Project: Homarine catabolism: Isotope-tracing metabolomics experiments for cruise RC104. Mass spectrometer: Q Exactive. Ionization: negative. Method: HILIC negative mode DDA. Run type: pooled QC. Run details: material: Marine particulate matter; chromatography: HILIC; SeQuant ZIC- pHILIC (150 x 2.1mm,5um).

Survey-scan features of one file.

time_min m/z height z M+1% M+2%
16.98 84.0190 1.8e4 - - -
16.98 104.0239 1.7e4 - - -
16.98 151.0614 1.7e4 - - -
16.98 212.0253 1.5e4 - - -
16.98 76.9867 1.4e4 - - -
16.98 135.0300 1.2e4 - - -
17.00 212.0173 3.6e4 - - -
17.00 250.9218 1.6e4 - - -
17.00 76.0026 1.2e4 - - -
17.02 212.1326 2.3e4 - - -
17.02 264.9427 1.9e4 - - -
17.02 194.9692 1.3e4 - - -
17.02 254.9122 1.3e4 - - -
17.02 125.8984 1.2e4 - - -
17.02 275.8908 1.2e4 - - -
17.04 145.0508 9.3e4 - - -
17.04 61.0029 1.7e4 - - -
17.04 158.9553 1.6e4 - - -
17.04 157.0107 1.5e4 - - -
17.12 121.0282 3.4e4 - - -
17.14 211.2786 4.8e4 - - -
17.14 61.0140 2.0e4 - - -
17.14 258.9438 1.9e4 - - -
17.14 136.9484 1.8e4 - - -
17.14 206.1622 1.5e4 - - -
17.14 61.9920 1.3e4 - - -
17.16 63.9912 1.6e4 - - -
17.16 298.9031 1.2e4 - - -
17.18 212.2361 3.9e4 - - -
17.20 112.9359 1.8e4 - - -
17.20 105.9346 1.6e4 - - -
17.20 284.8899 1.3e4 - - -
17.23 212.0544 9.2e4 - - -
17.23 208.9491 4.1e4 - - -
17.23 220.9158 1.7e4 - - -
17.23 157.0103 1.2e4 - - -
17.26 131.0350 7.2e4 - - -
17.26 66.0084 3.5e4 - - -
17.26 61.0362 2.7e4 - - -
17.26 164.0819 1.8e4 - - -
17.26 267.9021 1.5e4 - - -
17.26 193.0722 1.5e4 - - -
17.26 254.9124 1.2e4 - - -
17.28 296.8970 1.5e4 - - -
17.28 280.9052 1.5e4 - - -
17.31 74.9966 1.2e4 - - -
17.31 187.9298 1.2e4 - - -
17.33 261.9129 1.4e4 - - -
17.34 340.9159 1.5e4 - - -
17.34 200.9529 1.2e4 - - -
17.37 61.0042 1.6e4 - - -
17.37 251.9205 1.4e4 - - -
17.37 90.9755 1.4e4 - - -
17.37 274.9087 1.4e4 - - -
17.39 61.0255 1.9e4 - - -
17.39 116.0340 1.6e4 - - -
17.39 290.9219 1.6e4 - - -
17.39 203.0929 1.2e4 - - -
17.41 63.9912 1.2e4 - - -
17.43 199.9376 1.5e4 - - -
17.43 274.9443 1.2e4 - - -
17.46 61.1150 8.5e4 - - -
17.46 211.2790 4.6e4 - - -
17.46 250.9219 1.5e4 - - -
17.46 210.0776 1.5e4 - - -
17.48 211.9117 4.4e4 - - -
17.50 136.9782 1.7e4 - - -
17.50 132.8666 1.3e4 - - -
17.50 252.9208 1.3e4 - - -
17.52 212.2363 2.5e4 - - -
17.52 76.0026 1.8e4 - - -
17.52 314.8808 1.6e4 - - -
17.52 157.0107 1.3e4 - - -
17.52 141.0293 1.2e4 - - -
17.54 199.1695 1.6e4 - - -
17.54 107.0366 1.3e4 - - -
17.56 121.0282 2.9e4 - - -
17.56 96.9104 2.2e4 - - -
17.56 248.9649 2.2e4 - - -
17.56 200.0933 1.6e4 - - -
17.56 118.0032 1.6e4 - - -
17.56 356.8937 1.5e4 - - -
17.56 340.9158 1.2e4 - - -
17.58 263.9113 2.7e4 - - -
17.58 220.9157 1.3e4 - - -
17.61 212.0181 3.4e4 - - -
17.61 117.0445 1.3e4 - - -
17.66 258.9439 2.2e4 - - -
17.66 94.0033 1.9e4 - - -
17.67 61.1150 9.2e4 - - -
17.67 212.8741 4.8e4 - - -
17.67 61.0360 3.6e4 - - -
17.67 242.4232 1.8e4 - - -
17.69 165.0183 1.2e4 - - -
17.71 121.0282 2.4e4 - - -
17.71 134.9849 1.5e4 - - -
17.71 254.9125 1.5e4 - - -
17.73 126.0296 1.8e4 - - -
17.73 212.0254 1.7e4 - - -
17.73 92.9742 1.6e4 - - -
17.73 304.8861 1.5e4 - - -
17.73 253.9021 1.4e4 - - -
17.75 131.0351 9.5e4 - - -
17.75 61.1152 6.4e4 - - -
17.75 61.0364 2.5e4 - - -
17.75 61.0015 2.0e4 - - -
17.75 107.0367 1.9e4 - - -
17.75 61.0253 1.5e4 - - -
17.75 90.9644 1.3e4 - - -
17.75 132.0191 1.3e4 - - -
17.75 74.9883 1.3e4 - - -
17.75 212.1241 1.3e4 - - -
17.78 161.0458 2.4e4 - - -
17.78 245.9133 2.1e4 - - -
17.78 288.9577 1.7e4 - - -
17.78 117.0908 1.3e4 - - -
17.80 300.9236 1.3e4 - - -
17.83 212.8745 4.8e4 - - -
17.85 131.0351 7.2e4 - - -
17.85 211.2782 5.0e4 - - -
17.85 121.0282 3.3e4 - - -
17.85 265.9094 1.6e4 - - -
17.85 134.9855 1.4e4 - - -
17.87 150.9583 5.2e4 - - -
17.87 134.9597 3.0e4 - - -
17.87 293.1757 1.6e4 - - -
17.87 187.9298 1.5e4 - - -
17.87 251.4222 1.5e4 - - -
17.87 157.0102 1.3e4 - - -
17.87 290.9219 1.3e4 - - -
17.88 160.9532 1.3e4 - - -
17.90 165.0183 1.7e4 - - -
17.92 212.1323 3.1e4 - - -
17.92 314.8809 1.3e4 - - -
17.94 211.2784 4.4e4 - - -
17.94 94.0033 3.0e4 - - -
17.94 133.0588 2.3e4 - - -
17.94 164.0819 2.2e4 - - -
17.94 356.8938 1.6e4 - - -
17.94 193.0723 1.5e4 - - -
17.99 61.9980 2.7e4 - - -
17.99 220.9439 1.8e4 - - -
17.99 316.9010 1.7e4 - - -
17.99 262.9118 1.6e4 - - -
17.99 61.0255 1.4e4 - - -
17.99 139.9743 1.2e4 - - -
18.01 174.0775 1.5e4 - - -
18.01 199.1695 1.4e4 - - -
18.04 264.9103 1.8e4 - - -
18.04 158.0163 1.4e4 - - -
18.06 256.9463 4.5e4 - - -
18.06 180.9571 3.6e4 - - -
18.06 158.9553 1.5e4 - - -
18.06 152.9164 1.3e4 - - -
18.07 262.9011 1.9e4 - - -
18.07 137.0457 1.8e4 - - -
18.07 154.0611 1.6e4 - - -
18.07 262.4133 1.6e4 - - -
18.07 306.8996 1.3e4 - - -
18.07 99.0550 1.2e4 - - -
18.10 124.0504 7.8e4 - - -
18.10 186.0776 4.8e4 - - -
18.10 116.0241 3.3e4 - - -
18.10 76.9967 1.8e4 - - -
18.10 271.9004 1.6e4 - - -
18.10 135.0188 1.2e4 - - -
18.11 130.0398 9.5e4 - - -
18.11 118.0398 9.1e4 - - -
18.11 93.0081 7.2e4 - - -
18.11 125.0344 7.2e4 - - -
18.11 121.0395 7.1e4 - - -
18.11 66.0084 6.2e4 - - -
18.11 90.0084 5.8e4 - - -
18.11 149.0458 5.8e4 - - -
18.11 177.0773 5.3e4 - - -
18.11 187.0616 4.5e4 - - -
18.11 152.0454 4.2e4 - - -
18.11 161.0459 4.0e4 - - -
18.11 127.0501 3.8e4 - - -
18.11 134.0711 3.8e4 - - -
18.11 138.0297 3.7e4 - - -
18.11 146.0348 3.6e4 - - -
18.11 202.0726 3.5e4 - - -
18.11 172.0618 3.4e4 - - -
18.11 69.0081 3.3e4 - - -
18.11 98.0346 3.3e4 - - -
18.11 160.0618 2.9e4 - - -
18.11 198.0778 2.8e4 - - -
18.11 165.0772 2.5e4 - - -
18.11 135.0300 2.3e4 - - -
18.11 117.0194 2.3e4 - - -
18.11 184.0620 2.2e4 - - -
18.11 76.0027 2.1e4 - - -
18.11 158.0713 2.1e4 - - -
18.11 156.0556 2.0e4 - - -
18.11 178.0612 2.0e4 - - -
18.11 200.0933 1.9e4 - - -
18.11 261.9127 1.7e4 - - -
18.11 141.0294 1.7e4 - - -
18.11 158.0461 1.7e4 - - -
